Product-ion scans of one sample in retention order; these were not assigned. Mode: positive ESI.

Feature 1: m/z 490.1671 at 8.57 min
# mz,I
119.0202,0.380
133.0099,0.060
297.1286,0.079
395.2089,0.063
396.2235,0.068
413.1586,0.433
414.2163,0.110
427.1996,0.065
431.1989,1.000
444.2368,0.164
455.2560,0.076
472.2036,0.490
473.1711,0.424
481.4894,0.128

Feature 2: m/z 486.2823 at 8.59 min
# mz,I
119.1471,0.079
207.1353,0.080
318.1580,0.173
336.0681,0.256
352.1205,0.347
399.1826,0.239
413.1947,0.109
429.1398,0.074
450.2140,0.093
451.2536,0.084
458.2471,0.086
468.2267,1.000
469.3141,0.687
477.5320,0.216

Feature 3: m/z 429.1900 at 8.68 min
# mz,I
91.1230,0.021
119.0442,1.000
133.0910,0.038
265.0706,0.027
279.0757,0.052
309.0612,0.038
318.8795,0.057
340.9763,0.111
411.1908,0.201

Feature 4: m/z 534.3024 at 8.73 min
# mz,I
440.1716,0.035
455.2369,0.058
474.2808,0.036
488.2502,0.050
489.3669,0.050
490.2162,0.044
498.2611,0.038
499.2206,0.431
504.2573,0.044
515.3129,0.042
516.2405,0.424
517.2101,1.000
518.1046,0.068
525.4359,0.207

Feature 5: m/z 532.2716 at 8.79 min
# mz,I
303.1928,0.029
413.2452,0.070
415.2385,0.037
441.1392,0.243
453.2709,0.066
459.1268,0.135
471.2934,0.042
486.1981,0.030
497.2022,1.000
502.2552,0.030
504.1259,0.035
514.3135,0.207
515.2100,0.981
523.0635,0.046

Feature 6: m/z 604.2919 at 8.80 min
# mz,I
265.1898,0.029
375.1966,0.029
467.1900,0.048
469.2205,0.074
485.1988,0.091
487.3400,0.048
497.2164,0.023
513.1987,0.549
525.2787,0.060
531.1765,0.158
543.3176,0.079
569.2667,1.000
586.3971,0.074
587.2653,0.469

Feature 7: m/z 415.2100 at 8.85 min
# mz,I
91.0348,0.032
119.0512,1.000
126.9883,0.078
133.0185,0.068
229.0818,0.027
230.0570,0.025
247.0726,0.037
259.0990,0.022
277.0939,0.073
279.1128,0.057
295.0975,0.289
397.2324,0.203
398.1491,0.108

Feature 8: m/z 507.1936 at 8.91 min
# mz,I
427.1712,0.421
447.2148,0.024
451.1530,0.026
471.4442,0.022
472.1891,0.104
477.2268,0.031
489.3563,0.106
490.1957,1.000
498.0587,0.022

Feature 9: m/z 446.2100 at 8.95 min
# mz,I
279.1601,0.036
280.0604,0.039
295.0691,0.031
297.1664,0.029
298.0933,0.056
335.1736,0.057
400.2143,0.034
411.1665,0.200
427.3496,0.032
428.2323,0.274
429.1736,1.000
430.0641,0.374
437.1072,0.029
437.7511,0.025

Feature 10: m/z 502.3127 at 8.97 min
# mz,I
361.2232,0.409
409.1967,0.156
426.2552,0.118
429.1764,0.284
442.2061,0.097
456.2696,0.182
458.3098,0.132
459.3026,0.119
467.2994,0.224
472.3139,0.350
484.2510,1.000
485.2610,0.864
493.0471,0.121
494.0215,0.145

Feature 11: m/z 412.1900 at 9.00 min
# mz,I
133.0638,0.125
134.0671,0.051
135.0793,0.106
209.1156,0.269
227.0816,1.000
245.1490,0.051

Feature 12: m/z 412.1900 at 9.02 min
# mz,I
209.0794,0.204
227.0486,0.792
394.4562,0.094
395.1541,1.000

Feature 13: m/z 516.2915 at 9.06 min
# mz,I
364.1767,0.110
382.2592,0.141
429.2755,0.194
456.2357,0.090
459.3069,0.105
460.2495,0.250
470.4894,0.098
473.1871,0.112
481.1729,0.363
486.3506,0.136
498.2904,1.000
499.2430,0.701
507.1229,0.150
508.0145,0.155

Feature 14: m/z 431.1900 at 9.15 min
# mz,I
119.0328,0.681
120.0255,0.255
133.0026,0.130
133.9997,0.079
135.0025,0.236
267.0927,0.085
279.0749,0.158
280.0825,0.233
281.0812,0.293
311.0951,0.133
319.0375,0.254
320.1022,0.382
320.8900,0.161
413.1866,1.000

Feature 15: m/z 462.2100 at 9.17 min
# mz,I
402.1360,0.034
403.2219,0.020
416.1745,0.027
418.1883,0.040
426.1409,0.034
427.2447,0.048
431.2000,0.057
434.2544,0.020
444.1331,0.200
445.1501,1.000
453.3251,0.030

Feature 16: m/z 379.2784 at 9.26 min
# mz,I
233.1098,0.046
265.1215,1.000
265.9884,0.031
286.0405,0.025
303.1792,0.156
309.1328,0.596
323.0881,0.024
333.1707,0.144
343.1408,0.036
347.1952,0.022
349.2355,0.070
351.1524,0.026
361.1417,0.199
362.0912,0.082

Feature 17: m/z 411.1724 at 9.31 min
# mz,I
133.0220,1.000
210.1261,0.152
215.0798,0.158
237.0788,0.850
243.0681,0.579
261.0754,0.190
265.1393,0.161
277.1504,0.489
293.1322,0.894
305.0994,0.125
317.1177,0.443
355.1671,0.994
393.2090,0.892
394.2596,0.153

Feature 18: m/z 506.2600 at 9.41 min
# mz,I
453.1901,0.033
469.2285,0.039
470.2347,0.117
471.1951,1.000
471.7988,0.036
488.2405,0.039
489.1980,0.179

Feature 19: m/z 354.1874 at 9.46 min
# mz,I
103.0360,0.139
175.0965,0.150
191.0818,1.000
265.1689,0.387
266.1781,0.068
267.0378,0.089
281.0984,0.098
298.1191,0.078
308.1275,0.107
318.2305,0.111
319.2180,0.090
326.1979,0.071
336.1944,0.946
337.1650,0.730

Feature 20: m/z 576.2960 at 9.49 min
# mz,I
237.1459,0.064
265.2208,0.070
435.3111,0.075
485.2867,0.095
503.1616,0.126
515.3499,0.062
530.3290,0.080
532.2319,0.059
540.3378,0.062
541.2845,0.986
546.3301,0.125
558.3069,0.575
559.2791,1.000
567.4017,0.086

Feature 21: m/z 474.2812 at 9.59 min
# mz,I
132.9925,0.177
237.1144,0.113
265.0994,0.100
279.0943,0.193
340.0799,0.138
411.1685,0.162
414.1829,0.066
415.2089,0.161
418.2119,0.069
428.1750,0.860
430.2078,0.086
439.1981,0.332
456.1896,0.599
457.2063,1.000

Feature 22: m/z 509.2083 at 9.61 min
# mz,I
107.0485,0.036
119.0845,0.064
133.0640,0.086
181.0459,0.033
226.1787,0.050
270.2024,0.035
272.0832,0.048
291.1582,0.033
409.1460,0.045
424.1664,1.000
453.1693,0.621
481.1937,0.045
491.2075,0.031
509.2085,0.789

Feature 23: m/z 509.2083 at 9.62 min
# mz,I
424.1401,0.398
429.2614,0.064
453.1540,0.969
463.1592,0.111
465.1927,0.098
473.2450,0.070
474.1633,0.221
479.2160,0.073
481.2640,0.102
490.2669,0.108
491.2527,0.821
492.1767,1.000
499.9045,0.063
509.2087,0.464

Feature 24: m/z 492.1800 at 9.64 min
# mz,I
279.0912,0.092
297.0881,0.120
358.0685,0.108
415.1715,0.120
429.2898,0.092
432.2041,0.081
436.2479,0.112
446.1605,0.255
457.2968,0.281
462.2573,0.091
474.2605,0.808
475.2339,1.000
476.0267,0.104
483.3875,0.387

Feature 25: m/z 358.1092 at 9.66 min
# mz,I
133.0261,0.036
149.0249,0.085
191.0703,0.121
193.9628,0.043
235.0549,0.037
269.1010,0.089
277.1049,0.129
294.0969,0.112
295.1079,0.495
312.1242,0.756
322.1389,0.040
340.1160,1.000
341.1357,0.149
342.0711,0.041

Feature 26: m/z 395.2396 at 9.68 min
# mz,I
201.0057,0.154
203.0280,0.060
221.0596,1.000
245.1600,0.053
277.1101,0.383
281.1555,0.057
289.1634,0.054
295.1315,0.082
321.1382,0.092
339.1337,0.385
347.1798,0.094
349.1644,0.092
377.1639,0.518
378.1251,0.057

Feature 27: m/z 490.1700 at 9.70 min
# mz,I
132.9866,0.098
209.0506,0.061
279.0673,0.226
281.0799,0.098
340.0919,0.223
401.1856,0.123
409.2444,0.062
427.1623,0.261
431.3284,0.054
444.1665,0.483
455.1440,0.247
472.1418,0.784
473.1986,1.000
490.1694,0.087

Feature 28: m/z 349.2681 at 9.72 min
# mz,I
197.0677,0.045
235.1442,0.047
279.1569,1.000
302.2206,0.023
303.1785,0.104
305.1733,0.130
317.1143,0.132
321.1105,0.031
331.1558,0.163
332.1856,0.021

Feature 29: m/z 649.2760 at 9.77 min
# mz,I
420.1344,0.186
512.1892,0.145
514.2557,0.521
530.2084,1.000
532.2593,0.432
558.2032,0.369
570.2752,0.104
575.5154,0.041
576.2368,0.372
588.2844,0.491
589.3885,0.039
614.2355,0.771
631.2982,0.342
632.3038,0.683

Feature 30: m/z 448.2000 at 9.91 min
# mz,I
372.1421,0.085
377.2442,0.051
392.1234,0.072
393.1358,0.047
402.1924,0.065
412.2706,0.056
413.2180,0.156
420.2609,0.047
429.2153,0.115
430.2350,0.737
431.2110,1.000
432.1014,0.095
439.1042,0.114
439.8457,0.069

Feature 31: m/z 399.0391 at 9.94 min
# mz,I
119.0515,0.608
120.0223,0.261
120.9799,0.034
173.0920,0.038
263.1067,0.050
264.1196,0.052
265.0953,0.035
299.1503,0.126
329.1257,0.033
343.2384,0.030
363.1479,0.057
371.0641,1.000
380.2245,0.055
381.1876,0.336

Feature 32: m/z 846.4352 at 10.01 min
# mz,I
397.3442,0.089
415.2000,1.000
432.1538,0.793
459.4210,0.057
497.2355,0.068
660.2491,0.104
661.6799,0.243
674.5977,0.070
677.1316,0.078
765.5437,0.106
774.1722,0.104
783.1705,0.058
793.5809,0.090
828.5533,0.088

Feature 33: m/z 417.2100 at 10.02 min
# mz,I
91.0588,0.032
119.0494,1.000
120.0336,0.695
121.0125,0.208
126.9948,0.076
127.9810,0.039
133.0119,0.047
278.0764,0.052
279.0718,0.084
281.0939,0.034
295.0742,0.053
296.0808,0.185
297.0839,0.276
399.1364,0.057

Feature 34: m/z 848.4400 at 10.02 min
# mz,I
415.2499,0.148
416.1913,0.280
417.2186,0.230
434.2351,0.230
649.6240,0.338
663.5928,0.595
747.5976,0.285
767.3134,0.154
785.4204,0.128
805.3683,0.175
812.6671,0.137
813.4738,0.303
830.5737,1.000
831.3669,0.542

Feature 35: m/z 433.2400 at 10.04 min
# mz,I
119.0824,0.099
135.0259,0.218
135.9893,0.146
137.0894,0.075
298.1371,0.099
299.1743,0.123
320.9016,0.187
322.9319,0.185
363.1987,0.064
377.0986,0.060
387.2708,0.074
415.2026,0.556
416.1893,1.000
433.2393,0.140

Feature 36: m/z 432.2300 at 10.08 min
# mz,I
119.0105,0.258
120.0351,0.158
135.0031,0.757
136.0191,0.503
209.1460,0.042
235.0988,0.040
279.0765,0.066
280.1826,0.077
297.0790,0.292
298.0930,0.483
397.2637,0.041
414.1821,0.290
415.2003,1.000
432.2323,0.047

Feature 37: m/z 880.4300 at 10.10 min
# mz,I
383.2327,0.038
449.1904,0.062
450.1627,0.321
450.7775,0.091
547.1482,0.047
620.5650,0.062
665.2611,1.000
666.0333,0.217
695.5589,0.056
809.4802,0.066
827.4626,0.076
845.4310,0.507
862.3621,0.259
863.4450,0.264

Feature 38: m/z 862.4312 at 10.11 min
# mz,I
600.4621,0.107
602.4644,0.187
651.6141,0.535
663.5640,0.189
677.4918,0.825
695.4020,0.476
775.5042,0.140
799.2923,0.144
802.5744,0.123
818.6398,0.295
826.5427,0.126
827.4669,1.000
844.3765,0.820
845.4871,0.501

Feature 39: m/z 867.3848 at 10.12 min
# mz,I
283.0749,0.041
437.2021,1.000
453.1745,0.657
585.6018,0.134
607.5732,0.085
668.7264,0.046
682.6281,0.077
732.0160,0.030
807.5296,0.040
811.3864,0.026
823.4263,0.027
832.4776,0.033
849.4376,0.214
850.6469,0.105

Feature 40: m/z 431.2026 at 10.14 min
# mz,I
119.0846,0.387
133.0637,0.184
134.0669,0.045
135.0793,1.000

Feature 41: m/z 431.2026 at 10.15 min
# mz,I
119.0272,0.347
133.0400,0.031
135.0008,1.000
279.0747,0.143
280.0899,0.096
281.1042,0.089
295.1079,0.036
297.0958,0.777
311.0230,0.034
413.1416,0.294
414.1274,0.027

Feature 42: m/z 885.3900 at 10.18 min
# mz,I
133.0624,0.059
259.0258,0.055
283.0165,1.000
320.6673,0.054
427.7649,0.057
432.3932,0.058
453.1810,0.242
454.1867,0.355
455.1916,0.221
472.8152,0.054
603.5219,0.170
625.5165,0.078
682.4517,0.053
853.5824,0.061

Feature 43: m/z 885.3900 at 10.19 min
# mz,I
282.9522,0.169
453.1841,0.680
454.1668,1.000
455.1682,0.738
600.3578,0.022
603.6136,0.070
625.5569,0.359
734.3300,0.036
867.2910,0.066
868.4736,0.048

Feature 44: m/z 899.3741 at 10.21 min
# mz,I
453.1788,0.501
469.2728,0.219
601.2617,0.180
617.5756,0.090
619.4455,0.183
639.5737,0.428
714.5894,0.122
749.3486,0.070
763.3548,0.071
814.6226,0.085
836.1936,0.073
855.4355,0.217
881.3575,1.000
882.4182,0.144

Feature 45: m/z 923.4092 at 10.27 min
# mz,I
495.2933,0.133
649.3488,0.121
663.4944,0.519
738.7339,0.149
773.4355,0.253
789.2500,0.117
835.4409,0.108
863.6370,0.275
887.6982,0.162
888.4277,0.105
893.5291,0.101
905.4604,1.000
906.2566,0.367
906.9075,0.103

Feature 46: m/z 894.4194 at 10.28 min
# mz,I
611.5659,0.459
612.5179,0.464
633.5547,0.203
634.5233,0.337
651.6861,0.217
709.5981,0.184
760.4321,0.221
834.6348,0.264
838.4467,0.144
851.3412,0.131
858.9093,0.405
859.5587,0.456
876.3915,0.943
877.4865,1.000

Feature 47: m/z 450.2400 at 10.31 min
# mz,I
298.1273,0.031
299.0708,0.036
361.2414,0.032
378.9911,0.041
380.2079,0.044
383.0723,0.056
393.0985,0.052
394.0798,0.206
404.2792,0.034
415.1657,0.108
431.2953,0.052
432.2458,0.277
433.1852,1.000
441.4225,0.029

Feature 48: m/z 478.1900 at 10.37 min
# mz,I
119.0390,0.742
120.0411,0.369
121.0255,0.093
251.1035,0.196
252.1048,0.116
253.1898,0.148
280.0726,0.106
281.1241,0.131
328.2242,0.108
358.0780,0.126
415.1799,0.359
432.2141,1.000
460.1914,0.654
461.2146,0.558

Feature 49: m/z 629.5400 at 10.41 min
# mz,I
203.0940,0.056
267.2719,0.065
271.2075,0.113
289.2267,0.094
341.2634,1.000
342.2726,0.974
343.2778,0.567
345.2458,0.317
518.2723,0.065
555.5392,0.060
569.4360,0.072
573.2630,0.082
611.3010,0.173
612.3105,0.328

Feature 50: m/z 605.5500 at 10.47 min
# mz,I
247.1849,0.190
265.2080,1.000
266.1926,0.123
267.1955,0.371
321.2374,0.164
469.2560,0.150
491.2102,0.079
531.4971,0.166
549.3882,0.084
559.2231,0.111
570.3276,0.142
587.3011,0.371
588.3078,0.422
589.2892,0.080

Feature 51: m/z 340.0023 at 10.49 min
# mz,I
173.0521,0.420
218.9619,0.150
263.0335,0.138
265.1965,0.162
267.0953,0.170
275.9866,0.522
283.0646,0.125
293.1444,0.165
294.1100,0.385
304.3604,0.121
321.1515,1.000
322.1906,0.880
323.2007,0.363
325.0193,0.119

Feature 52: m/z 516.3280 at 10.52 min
# mz,I
137.9941,0.118
293.1625,0.059
375.2605,0.142
415.1550,0.135
416.2062,0.053
455.2253,0.046
456.2358,0.045
460.1859,0.085
470.1887,0.093
481.2299,0.230
486.2258,0.167
498.2257,0.434
499.2099,1.000
499.8828,0.049

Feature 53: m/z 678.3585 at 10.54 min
# mz,I
184.0245,0.241
264.2164,0.027
291.2580,0.025
493.3415,0.057
544.2963,0.024
545.3540,0.024
615.3878,0.037
617.8721,0.047
622.3797,0.028
632.3248,0.035
643.3535,0.147
648.2310,0.023
660.3131,0.257
661.4336,1.000

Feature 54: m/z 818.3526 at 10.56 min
# mz,I
421.1740,0.034
619.6046,0.056
633.5577,0.072
653.3140,0.054
671.3850,0.064
711.4147,0.027
729.3347,0.228
765.4282,0.033
783.3484,1.000
800.4613,0.030
801.4091,0.102

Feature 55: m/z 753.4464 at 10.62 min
# mz,I
233.1835,0.151
279.2195,0.113
293.2037,0.200
339.1530,0.573
453.3057,0.055
693.5206,1.000
694.2744,0.065
697.3599,0.112
707.3935,0.097
717.4047,0.142
718.3543,0.075
721.8330,0.067
735.3253,0.558
736.4121,0.935

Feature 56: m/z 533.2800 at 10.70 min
# mz,I
119.0524,0.450
133.0159,0.356
235.1202,0.511
236.1298,0.640
237.1336,0.239
244.0829,0.241
307.1004,0.482
308.0964,0.651
398.2057,0.574
399.2235,0.286
411.1891,0.280
412.2000,1.000
413.1971,0.562
515.3136,0.366

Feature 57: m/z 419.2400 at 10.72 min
# mz,I
119.0548,0.822
120.0442,1.000
121.0327,0.433
122.0389,0.083
280.0516,0.061
281.0742,0.065
283.1317,0.151
297.0893,0.133
298.1045,0.250
299.1921,0.234
363.1566,0.219
383.1110,0.057
401.2166,0.466
402.2299,0.076

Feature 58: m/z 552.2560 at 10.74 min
# mz,I
119.9827,0.128
137.9941,0.439
411.2998,0.041
415.2348,0.084
418.1800,0.024
441.2451,0.020
479.2066,0.031
516.2279,0.125
517.2907,0.057
534.2670,1.000
535.2899,0.130
543.5581,0.038

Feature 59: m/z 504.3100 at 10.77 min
# mz,I
363.2166,0.166
415.1711,0.228
430.2315,0.038
431.2051,0.050
448.1971,0.046
458.2415,0.087
459.2692,0.050
460.2496,0.071
469.1915,0.547
472.2834,0.035
476.3012,0.033
486.2567,0.312
487.2470,1.000
495.6017,0.053

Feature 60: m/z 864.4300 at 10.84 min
# mz,I
449.4567,0.058
514.7418,0.047
651.6868,0.055
653.6083,0.589
665.6614,0.073
679.6052,0.483
763.4728,0.082
788.3995,0.053
804.4310,0.085
818.0858,0.084
820.7761,0.064
829.4396,0.301
846.4509,0.260
847.6490,1.000

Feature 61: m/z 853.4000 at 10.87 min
# mz,I
423.2746,0.056
437.1965,0.653
438.1926,1.000
439.1972,0.736
453.2074,0.023
653.5027,0.037
654.6677,0.163
667.6422,0.021
668.6066,0.037
793.5535,0.039
834.9047,0.031
835.6043,0.087
836.4985,0.105
837.2073,0.039

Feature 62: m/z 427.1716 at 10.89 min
# mz,I
97.0124,0.029
126.9705,0.054
133.0161,0.200
247.0499,0.159
259.0617,0.132
277.0740,1.000
381.2051,0.021
391.1790,0.021
409.1842,0.273
410.3097,0.020

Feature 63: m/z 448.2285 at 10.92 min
# mz,I
339.1733,0.042
391.0780,0.096
392.0743,0.368
393.0031,0.021
413.2407,0.044
430.4051,0.089
431.1660,1.000
432.1016,0.022

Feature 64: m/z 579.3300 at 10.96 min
# mz,I
209.0747,0.026
393.2327,0.026
394.2315,0.059
543.4531,0.034
544.3392,1.000
561.3709,0.032
562.3044,0.165

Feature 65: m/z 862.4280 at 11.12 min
# mz,I
431.2595,0.132
463.4006,0.108
520.7451,0.114
534.3712,0.182
651.6871,0.247
655.6290,0.180
677.6026,1.000
709.4171,0.160
729.3915,0.110
775.5898,0.382
819.2107,0.194
827.5026,0.558
844.4995,0.565
845.5107,0.369

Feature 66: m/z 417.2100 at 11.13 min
# mz,I
119.0846,1.000
120.0878,0.625
121.0912,0.173

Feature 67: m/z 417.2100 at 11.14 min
# mz,I
91.0531,0.033
119.0603,1.000
120.0437,0.713
121.0393,0.181
126.9997,0.076
127.9873,0.038
133.0240,0.042
134.0193,0.039
278.0878,0.049
279.0883,0.068
295.0745,0.052
296.0722,0.160
297.0886,0.237
399.1484,0.032

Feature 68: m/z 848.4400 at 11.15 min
# mz,I
222.0419,0.041
415.1788,0.636
416.2033,1.000
417.2065,0.731
432.2145,0.088
433.2048,0.139
434.2079,0.103
532.4061,0.054
533.3420,0.057
649.6443,0.116
663.5566,0.033
747.5914,0.169
830.2217,0.071
831.4802,0.077

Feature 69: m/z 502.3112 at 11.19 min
# mz,I
323.0764,0.092
361.3278,0.149
372.0939,0.048
373.1506,0.114
413.3044,0.125
415.2072,0.240
428.2091,0.086
429.2080,0.224
443.3044,0.100
458.4126,0.049
467.3021,0.113
472.3031,0.091
484.3110,0.375
485.2823,1.000

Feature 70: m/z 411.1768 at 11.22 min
# mz,I
105.0253,0.026
111.0222,0.095
119.0766,0.029
133.0378,1.000
201.0634,0.031
215.0349,0.052
243.0770,0.324
261.0864,0.399
277.0787,0.114
365.2687,0.045
375.2953,0.024
393.2204,0.186
394.3278,0.037

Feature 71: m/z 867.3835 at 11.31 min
# mz,I
437.1884,0.935
438.4299,0.027
439.2722,0.027
453.1792,1.000
585.6199,0.060
607.6390,0.034
627.5850,0.033
656.5599,0.025
682.5593,0.083
807.6650,0.036
821.5219,0.024
832.4401,0.034
849.3474,0.225
850.4349,0.086

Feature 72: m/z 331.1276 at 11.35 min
# mz,I
83.0690,0.076
101.0741,0.035
174.9785,0.552
181.0053,0.058
227.0307,0.072
231.0763,0.395
249.1168,0.030
275.0543,1.000
285.1523,0.039
295.1624,0.027
301.0872,0.027
303.1463,0.037
312.2458,0.057
313.1804,0.246

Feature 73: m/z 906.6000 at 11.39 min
# mz,I
605.6146,1.000
606.5942,0.193
646.5479,0.573
721.5742,0.355
819.3905,0.253
821.3409,0.187
836.3083,0.195
846.6363,0.353
862.4053,0.378
870.6982,0.435
871.4924,0.292
876.5839,0.239
888.4971,0.888
889.4837,0.457

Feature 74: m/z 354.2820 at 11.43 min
# mz,I
103.0871,1.000
175.0620,0.820
337.1616,0.489

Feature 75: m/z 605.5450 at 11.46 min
# mz,I
135.0416,0.098
247.1894,0.222
249.2037,0.075
265.2106,1.000
267.2226,0.385
321.2476,0.215
341.2706,0.089
493.2454,0.061
494.2794,0.211
531.5347,0.205
549.4338,0.075
570.3224,0.163
587.3039,0.220
588.3530,0.206

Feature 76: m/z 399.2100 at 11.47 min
# mz,I
119.0465,1.000
120.1039,0.038
128.9755,0.082
132.9844,0.053
261.0683,0.195
263.1003,0.133
279.0695,0.340
285.1176,0.036
299.1173,0.076
329.1086,0.048
353.1904,0.029
361.2733,0.026
363.2478,0.030
381.1995,0.191

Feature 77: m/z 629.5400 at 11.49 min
# mz,I
163.0624,0.033
203.1185,0.031
267.1987,0.047
271.2015,0.107
289.1971,0.068
327.2359,0.032
341.2703,1.000
342.2631,0.350
343.2600,0.197
345.2352,0.269
555.5085,0.034
573.2590,0.047
611.3353,0.078
612.2205,0.092

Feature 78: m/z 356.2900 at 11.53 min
# mz,I
91.0566,0.153
92.0570,0.032
103.0746,0.727
104.0779,0.303
105.0781,0.107
105.0830,0.029
163.1310,0.026
266.9971,0.025
267.9973,0.052
268.9768,0.027
269.9753,0.064
285.0075,0.463
286.0074,1.000
338.2149,0.079

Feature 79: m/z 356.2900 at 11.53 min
# mz,I
103.0541,1.000
104.0682,0.452
105.0590,0.320
175.0582,0.517
176.0703,0.494
177.0588,0.528
266.9652,0.049
267.9721,0.103
300.0952,0.021
338.2570,0.294
339.2271,0.819

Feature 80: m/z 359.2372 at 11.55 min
# mz,I
251.0213,0.049
271.0987,0.050
277.0976,0.053
285.1025,0.145
299.1881,0.091
303.1068,0.209
313.1008,0.154
315.2157,0.062
321.3066,0.078
323.1921,0.105
327.0549,0.050
331.1513,0.103
341.1824,1.000
342.2347,0.144

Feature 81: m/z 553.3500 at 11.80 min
# mz,I
265.1408,0.651
266.1408,0.740
311.1418,0.104
312.1502,0.124
453.3541,0.031
459.0965,0.024
483.2940,0.062
507.2515,0.021
518.2250,0.021
523.2760,0.050
535.2370,0.183
536.3107,1.000

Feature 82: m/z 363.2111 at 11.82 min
# mz,I
195.0757,0.130
241.2029,0.061
249.1162,0.178
257.1675,0.053
259.1213,0.124
263.0550,0.363
293.0974,0.555
303.1541,0.049
307.0938,1.000
317.2039,0.404
327.0925,0.076
333.1819,0.903
335.1555,0.161
345.1681,0.444

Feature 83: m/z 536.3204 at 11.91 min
# mz,I
280.9796,0.085
480.3062,0.052
500.5947,0.066
501.2563,1.000
503.1021,0.157
517.3040,0.021
518.2558,0.182
519.1517,0.620
520.1375,0.040
520.9927,0.050
527.6503,0.023

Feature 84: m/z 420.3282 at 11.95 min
# mz,I
177.0649,0.035
195.0866,1.000
213.0736,0.045
290.8946,0.035
346.1967,0.049
363.1545,0.048
364.1440,0.270
373.2310,0.126
374.1861,0.178
376.2286,0.446
384.2102,0.057
385.2565,0.298
402.1992,0.325
403.1351,0.591

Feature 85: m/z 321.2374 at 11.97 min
# mz,I
111.0517,0.052
133.0241,0.120
177.0493,0.054
195.0811,0.263
215.1237,0.052
221.1061,0.270
233.0973,0.058
251.1102,0.947
265.0912,0.067
275.1354,0.061
279.1152,0.051
291.1965,0.200
293.1490,0.107
303.1889,1.000

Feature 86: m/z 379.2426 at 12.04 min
# mz,I
259.1593,0.068
261.1220,0.025
279.1464,1.000
280.1465,0.037
323.1318,0.039
349.2363,0.074
361.2151,0.296
362.1850,0.029
379.2389,0.161

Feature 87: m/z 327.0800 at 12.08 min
# mz,I
221.1026,0.084
223.0408,0.094
251.0034,0.139
253.1393,0.309
257.0475,0.199
270.1209,0.089
271.1115,0.422
281.1099,0.974
283.1161,0.175
291.1693,0.414
294.2279,0.103
299.1463,0.089
308.1898,0.133
309.1660,1.000

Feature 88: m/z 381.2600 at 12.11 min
# mz,I
133.0637,0.016
157.0998,0.024
171.0613,0.102
173.0768,0.012
185.0946,0.075
261.1422,0.009
262.1467,0.015
279.1540,0.116
280.1571,0.225
281.1593,0.041
345.2381,0.016
362.2352,0.018
363.1961,0.012
381.2580,1.000

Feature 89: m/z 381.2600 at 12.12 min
# mz,I
185.0629,0.544
279.1367,0.288
280.1364,0.585
281.0956,0.132
307.1513,0.095
321.1777,0.113
325.1299,0.146
335.1956,0.262
345.2206,0.164
349.2043,0.138
353.1805,0.098
362.2303,0.210
363.2067,1.000
364.2113,0.152

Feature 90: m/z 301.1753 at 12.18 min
# mz,I
173.0640,0.055
203.1520,0.040
215.1806,0.037
217.1281,0.057
241.1623,0.073
245.0677,0.148
255.1687,0.457
257.2353,0.037
259.1568,0.060
265.2004,0.092
273.1609,0.739
282.1642,0.041
283.1489,1.000
284.1897,0.067

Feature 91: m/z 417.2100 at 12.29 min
# mz,I
119.0469,1.000
120.0307,0.707
121.0549,0.199
126.9757,0.077
127.9551,0.039
133.0152,0.056
278.0526,0.043
279.0829,0.080
295.0701,0.051
296.0790,0.180
297.1004,0.295
361.1662,0.051
399.2181,0.250
400.2861,0.103

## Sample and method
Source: Homo sapiens
MS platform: LTQ Orbitrap Velos
Preparation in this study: Lipids extracted from infected cells; LC-MS on LTQ Orbitrap Velos in positive ionization mode.
This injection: strain: 2B4; material: cells; treatment: icSARS-CoV infection; time: 60 h post-infection; method: lipidomics, positive ionization, LTQ Orbitrap Velos; dose: MOI 5
Dataset: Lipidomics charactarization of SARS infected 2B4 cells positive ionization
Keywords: proteomics
